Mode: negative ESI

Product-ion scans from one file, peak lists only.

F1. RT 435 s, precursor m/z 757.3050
m/z	367.1585	757.3055	96.9602
RA	999	697	154

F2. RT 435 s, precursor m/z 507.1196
m/z	367.1584	284.9744	425.1173	116.9286	331.1915	113.0245	96.9602	287.2007	282.9962	175.0249	446.2156	301.0084	102.9233	286.7651	201.9126	58.9227	135.0734	213.0640
RA	999	730	551	470	104	77	65	50	44	39	25	23	23	23	22	22	21	21

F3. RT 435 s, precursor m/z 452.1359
m/z	289.1059	371.1090	245.1161	368.1619
RA	999	576	355	73

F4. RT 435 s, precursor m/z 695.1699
m/z	367.1585	449.1619	531.1631	96.9602
RA	999	484	32	23

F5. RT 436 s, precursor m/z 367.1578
m/z	367.1587	96.9602
RA	999	128

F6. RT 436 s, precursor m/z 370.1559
m/z	370.1581	98.9560	96.9601
RA	999	140	24

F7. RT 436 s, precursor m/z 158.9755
m/z	100.9336	158.9756	115.9208
RA	999	75	48

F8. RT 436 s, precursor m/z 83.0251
m/z	83.0251	68.0017
RA	999	8

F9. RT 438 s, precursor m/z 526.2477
m/z	526.2482	96.9602	116.9727	329.3083	129.0049	171.1068	249.8898	297.2475	264.7188	168.1926
RA	999	432	83	63	59	57	56	56	55	50

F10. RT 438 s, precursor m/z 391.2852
m/z	391.2856	373.2747
RA	999	10

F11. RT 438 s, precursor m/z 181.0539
m/z	181.0541	96.9602
RA	999	456

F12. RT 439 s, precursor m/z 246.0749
m/z	246.0750	96.9602
RA	999	236

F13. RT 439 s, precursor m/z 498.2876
m/z	498.2895	199.1704	424.2479	59.0139	176.9881	68.0985	253.0785
RA	999	84	65	26	9	8	8

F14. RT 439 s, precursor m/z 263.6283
m/z	74.0248	96.9602	181.0543	182.0574
RA	999	131	131	51

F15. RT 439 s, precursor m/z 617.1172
m/z	371.1086	289.1055	453.1113	245.1157	519.1476	544.5064	164.8196	506.1320	492.5917	255.1915	58.0094
RA	999	871	276	186	72	67	64	64	63	61	53

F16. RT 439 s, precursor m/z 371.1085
m/z	289.1059	245.1160	371.1094
RA	999	552	164

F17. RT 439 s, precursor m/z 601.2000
m/z	601.1999	245.1158	289.1056	557.2100	191.1053
RA	999	901	471	179	29

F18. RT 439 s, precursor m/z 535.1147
m/z	289.1058	371.1090	245.1161	453.1118	71.0458	141.0168	83.0254	218.2714	59.0139
RA	999	877	252	122	24	23	23	20	20

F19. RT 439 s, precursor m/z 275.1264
m/z	193.1235	275.1273	254.9866	59.0139	246.0751	92.9281	195.0817	255.0054	96.9602	175.1130	234.9988	149.1338	232.9243	249.1474
RA	999	254	237	205	123	106	71	62	43	42	36	31	29	22

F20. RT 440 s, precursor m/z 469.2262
m/z	469.2267	141.0171	96.9602	59.0139	223.0202	305.0233	305.0019	284.9954	325.0084	113.0243
RA	999	438	229	99	58	28	15	15	10	9

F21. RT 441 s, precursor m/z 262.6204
m/z	74.0248	96.9601	181.0540	242.9863	183.0816	243.0048	222.9993	218.9886
RA	999	509	381	168	60	46	29	22

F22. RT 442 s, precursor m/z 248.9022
m/z	248.9022	228.9895	204.9063	184.0018	167.1077	205.1598
RA	999	40	8	7	7	6

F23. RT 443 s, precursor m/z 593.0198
m/z	141.0171	347.0112	265.0084	183.0051	59.0140	223.0201	101.0023	429.0119	92.9282	585.5555	69.9628	90.9459	479.4180	100.9214	71.0308	99.9975	86.9320
RA	999	844	652	516	124	100	96	34	32	31	29	28	28	27	27	26	25

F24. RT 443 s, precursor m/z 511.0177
m/z	141.0171	183.0052	265.0082	347.0113	101.0020	59.0139	223.0198
RA	999	525	473	252	186	152	91

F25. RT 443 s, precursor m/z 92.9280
m/z	92.9281	65.0505	84.9610
RA	999	7	6

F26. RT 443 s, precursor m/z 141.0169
m/z	59.0138	141.0170
RA	999	78

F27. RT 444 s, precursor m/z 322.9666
m/z	116.9726	158.9607	241.1808	240.9640	76.9576	302.9866	282.9813	141.0171	283.0005	59.0138	303.0063	254.9871	262.9931	216.9894	101.0021	113.0245	85.0295
RA	999	237	144	120	117	94	76	66	60	55	34	31	31	28	26	24	20

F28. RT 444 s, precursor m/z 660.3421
m/z	660.3419	168.0432	78.9592	419.7152	137.8540	492.5980	141.0168	193.2169	221.1066	475.3738	223.2463	343.2728
RA	999	203	112	61	52	51	51	50	49	47	47	45

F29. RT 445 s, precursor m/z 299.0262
m/z	299.0264	282.9952	217.0030	92.9281	278.9870	150.9890	266.9639	59.0139	208.9763	174.9929	281.0158	179.0380
RA	999	431	123	54	48	45	32	25	17	15	13	12

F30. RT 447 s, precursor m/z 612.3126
m/z	448.3070	530.3097	470.2889	452.2781	74.0248	141.0171	612.3124	58.9241
RA	999	614	354	98	85	43	31	27

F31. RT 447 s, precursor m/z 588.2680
m/z	506.2656	116.9287	448.3072	320.9574	421.1749
RA	999	315	259	25	24

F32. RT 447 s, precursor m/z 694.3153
m/z	448.3063	530.3094	470.2878	452.2789	74.0248	141.0170	58.9240	612.3075	59.0139	159.0806	126.0419	296.3423
RA	999	768	431	93	76	55	46	44	33	29	25	23

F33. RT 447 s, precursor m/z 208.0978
m/z	208.0980	66.9423	76.9669
RA	999	6	6

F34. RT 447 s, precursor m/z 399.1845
m/z	399.1852	96.9603	152.9436	234.9473	379.0012	317.1737	318.9812	234.9762	59.0139	358.9925	338.9872	319.0018	151.8985	79.0171	131.0676	365.7993	94.9141	130.1367
RA	999	32	32	25	21	20	18	18	18	16	15	11	10	10	10	9	9	9

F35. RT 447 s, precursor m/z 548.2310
m/z	548.2321	156.9238	100.9336	448.3087	530.2195	484.2156	60.9153	358.3034	363.8704	245.7312	263.8160	148.0420	207.1325	159.1945	94.9279	226.0486
RA	999	106	65	60	52	48	39	35	32	31	30	29	29	29	28	28

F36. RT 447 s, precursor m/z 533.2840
m/z	533.2839	61.9884	448.3068	369.1739	74.0248	451.3152	287.1263	473.2969	449.3110	357.2641	450.3138	451.1777	59.0138	482.4332	236.7957	103.9124	51.0266
RA	999	369	297	102	86	62	59	29	26	22	22	19	18	17	16	16	15

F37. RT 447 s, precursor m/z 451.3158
m/z	369.1744	451.3157	287.1265	141.0171	74.0248	205.1236	161.1339	59.0139	159.1184
RA	999	619	197	65	54	50	45	38	22

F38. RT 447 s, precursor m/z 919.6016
m/z	448.3065	919.6009	74.0247	470.2879	452.2783
RA	999	229	149	31	22

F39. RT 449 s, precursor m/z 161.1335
m/z	102.9321	102.9379	101.9339	100.9337	133.0079	59.0139	117.9190	73.0296	145.0934	85.0294	108.9964
RA	999	226	164	90	82	45	45	43	35	23	21

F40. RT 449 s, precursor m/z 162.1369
m/z	115.9209	102.9320	103.9381	101.9338	134.0252	58.0436
RA	999	395	381	179	101	84
